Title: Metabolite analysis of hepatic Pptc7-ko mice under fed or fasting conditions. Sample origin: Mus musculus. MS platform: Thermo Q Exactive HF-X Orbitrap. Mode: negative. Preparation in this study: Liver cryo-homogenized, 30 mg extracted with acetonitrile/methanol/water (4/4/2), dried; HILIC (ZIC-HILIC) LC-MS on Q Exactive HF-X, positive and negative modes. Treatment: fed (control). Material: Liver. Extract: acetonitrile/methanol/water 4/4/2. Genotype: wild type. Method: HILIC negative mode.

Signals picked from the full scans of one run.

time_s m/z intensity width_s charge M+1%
676 270.9319 2.0e7 5 - -
676 444.9434 1.7e7 3 1 13
676 426.9327 1.5e7 4 1 16
676 384.9767 1.5e7 4 1 10
676 230.9731 1.4e7 5 - -
676 249.9834 9.7e6 5 - -
676 348.9092 7.2e6 5 1 19
677 248.9838 2.3e8 5 1 2
677 96.9687 6.8e6 7 - -
678 326.9613 4.8e7 6 - -
678 371.5385 1.2e7 3 2 26
679 146.0452 1.8e7 3 1 6
679 344.9718 7.7e6 6 1 12
679 386.0626 6.1e6 3 1 12
679 422.9494 6.0e6 6 1 20
679 191.0193 5.7e7 5 1 6
679 306.9894 9.9e6 4 - -
680 229.0117 4.3e7 3 1 5
680 402.9955 5.9e6 3 1 10
681 214.0483 2.0e8 4 1 6
681 604.0708 8.7e6 3 1 17
681 465.9914 6.6e6 4 1 17
683 235.9535 2.2e7 13 - -
685 94.9797 1.7e7 56 - -
685 208.9343 1.3e7 14 - -
686 217.0028 7.2e6 14 1 7
687 505.9889 1.1e7 6 1 11
689 445.0535 1.6e7 4 1 11
689 259.0226 2.4e7 5 1 6
691 172.9574 8.3e7 20 - -
691 232.9246 4.4e7 14 - -
691 310.9024 1.8e7 12 - -
691 313.9313 1.7e7 12 - -
691 292.8918 1.7e7 12 - -
691 154.9468 1.5e7 19 - -
691 370.8691 1.4e7 12 - -
691 232.9789 1.2e7 20 - -
691 173.9569 8.8e6 20 1 13
691 233.9241 6.5e6 15 - -
691 292.9461 5.9e6 14 - -
691 174.9540 5.9e6 16 - -
693 289.0333 5.3e7 4 1 8
693 367.0104 1.6e7 3 1 11
694 440.0284 2.4e7 3 1 14
694 322.0448 2.4e7 3 1 11
694 362.0511 1.0e8 3 1 10
694 166.9745 1.9e7 3 1 4
694 244.9524 1.4e7 3 - -
694 535.0850 9.8e6 4 2 37
694 348.9124 6.4e6 11 - -
695 422.0879 9.3e6 3 1 18
696 96.9687 2.3e8 7 1 0
696 78.9581 9.3e7 8 - -
696 194.9461 2.9e7 4 - -
696 176.9355 1.1e7 4 - -
697 254.9134 2.3e7 6 - -
697 178.9721 7.6e6 10 1 3
697 174.9464 1.8e8 10 1 0
697 252.9243 8.9e7 10 - -
697 234.9137 5.9e7 10 - -
697 312.8914 3.1e7 10 - -
697 314.8802 2.5e7 6 - -
697 330.9019 2.2e7 11 1 14
697 374.8469 1.7e7 5 1 12
697 253.9238 9.5e6 10 - -
697 175.9460 9.1e6 9 - -
697 390.8687 7.7e6 6 - -
697 434.8137 7.2e6 5 1 22
697 408.8792 6.8e6 6 - -
697 294.8805 6.3e6 10 - -
697 235.9132 6.1e6 10 1 19
697 372.8577 5.9e6 6 - -
699 96.9594 9.5e6 8 - -
700 316.1168 1.2e8 4 1 11
700 242.0799 1.1e8 4 1 7
700 191.0193 5.4e7 11 1 7
700 354.0727 4.2e7 4 1 9
700 432.0500 1.5e7 3 1 11
700 196.8945 6.5e6 8 - -
700 319.0912 6.1e6 4 1 12
701 84.9503 6.7e6 8 - -
702 194.9054 1.9e7 7 - -
702 189.0513 6.5e6 4 1 6
702 88.9871 6.2e6 5 - -
703 208.9343 5.9e6 4 - -
704 235.9535 1.5e7 4 - -
704 313.9312 1.2e7 3 - -
705 259.0226 2.9e7 4 1 7
705 310.9023 1.1e7 6 - -
705 292.8918 9.9e6 6 - -
705 370.8690 7.2e6 6 1 25
706 146.9652 1.6e7 4 - -
709 305.0690 4.2e7 4 2 24
709 611.1455 1.7e7 5 1 24
710 324.0469 2.2e7 3 2 24
710 649.1015 1.3e7 4 1 23
710 343.0248 1.4e7 3 2 23
710 154.0617 1.2e7 5 1 7
715 156.8627 8.8e6 8 1 5
715 142.9745 7.3e6 11 1 4
715 157.1160 6.5e6 8 - -
715 158.9882 5.5e7 12 1 5
715 157.9934 3.3e7 11 - -
716 352.9452 6.0e7 7 1 9
717 254.9680 3.9e7 9 1 7
717 450.9224 3.6e7 6 1 11
717 548.8996 1.3e7 6 1 13
717 434.9483 7.7e6 10 - -
718 156.9902 7.3e8 12 - -
718 336.9713 9.7e6 14 - -
719 159.9645 6.1e6 10 - -
725 238.9939 1.3e7 12 1 6
725 140.9076 8.5e6 8 1 4
727 320.9972 1.5e7 8 1 9
727 403.0004 8.7e6 6 1 13
728 141.0162 7.0e8 10 1 5
728 223.0198 5.8e7 7 1 6
728 305.0234 3.2e7 6 1 9
728 387.0265 1.3e7 5 1 10
728 124.0008 6.7e6 10 1 4
728 143.9906 6.3e6 10 - -
728 127.0005 6.1e6 10 - -
734 146.9652 5.4e7 59 1 0
771 140.0111 1.7e7 4 - -
857 242.0798 7.0e6 7 1 8
882 391.9086 1.1e7 516 - -
921 154.9468 2.9e7 541 - -
966 294.8882 7.0e6 493 - -
991 292.8918 5.3e7 493 - -
991 292.9461 2.0e7 493 - -
991 174.9540 1.4e7 539 - -
991 208.9343 1.3e7 489 - -
1003 232.9246 1.4e8 514 - -
1003 234.9215 1.4e7 506 - -
1003 311.9018 1.4e7 472 - -
1003 371.8685 1.3e7 417 - -
1003 508.8132 1.2e7 379 - -
1003 155.0011 2.1e8 551 - -
1003 172.9574 1.9e8 536 - -
1003 232.9788 3.4e7 513 - -
1003 313.9312 2.4e7 530 - -
1003 235.9535 2.1e7 545 - -
1003 286.9122 6.9e6 472 - -
1005 370.8691 5.1e7 450 - -
1005 430.8358 1.7e7 413 - -
1005 293.8912 1.1e7 459 - -
1005 312.8988 9.7e6 477 - -
1005 372.8654 9.2e6 417 - -
1006 310.9023 6.8e7 484 - -
1006 173.9569 2.0e7 534 - -
1035 145.0975 1.1e7 8 1 8
1039 233.9241 2.1e7 512 - -
1053 550.7697 6.7e6 383 1 43
1099 156.9978 8.3e6 551 - -
1163 94.9797 3.2e7 539 - -
1183 156.0006 1.2e7 544 - -
1328 232.9247 3.9e8 28 - -
1328 310.9023 2.5e8 24 - -
1328 292.8918 2.4e8 24 - -
1328 172.9574 7.4e7 56 - -
1328 292.9459 5.9e7 27 - -
1328 293.8913 4.8e7 24 - -
1328 294.8883 3.2e7 24 - -
1328 274.8804 8.5e6 25 - -
1328 173.9569 7.4e6 56 1 16
1328 234.9286 7.3e6 28 - -
1329 370.8690 9.0e7 18 1 27
1329 311.9018 5.1e7 24 - -
1329 430.8358 1.7e7 15 1 30
1329 154.9467 1.7e7 56 - -
1329 412.8251 7.4e6 15 1 31
1329 572.8061 7.0e6 17 - -
1329 508.8133 6.8e6 11 1 38
1330 312.8988 3.6e7 23 - -
1330 352.8581 1.0e7 20 1 25
1330 293.9453 9.0e6 26 - -
1331 233.9241 5.9e7 28 - -
1331 234.9216 4.2e7 28 - -
1331 434.8616 1.8e7 56 1 26
1331 494.8285 6.3e6 28 1 36
1331 294.9424 6.1e6 26 - -
1333 255.2330 4.0e7 76 1 18
1335 283.2645 2.1e7 56 - -
1341 82.9532 1.2e7 56 - -
1361 116.9277 7.3e6 55 - -
1374 146.9652 6.9e7 117 - -
1374 374.8947 7.7e6 58 - -
1375 143.9907 8.8e6 44 1 3
1378 314.9280 1.2e7 58 - -
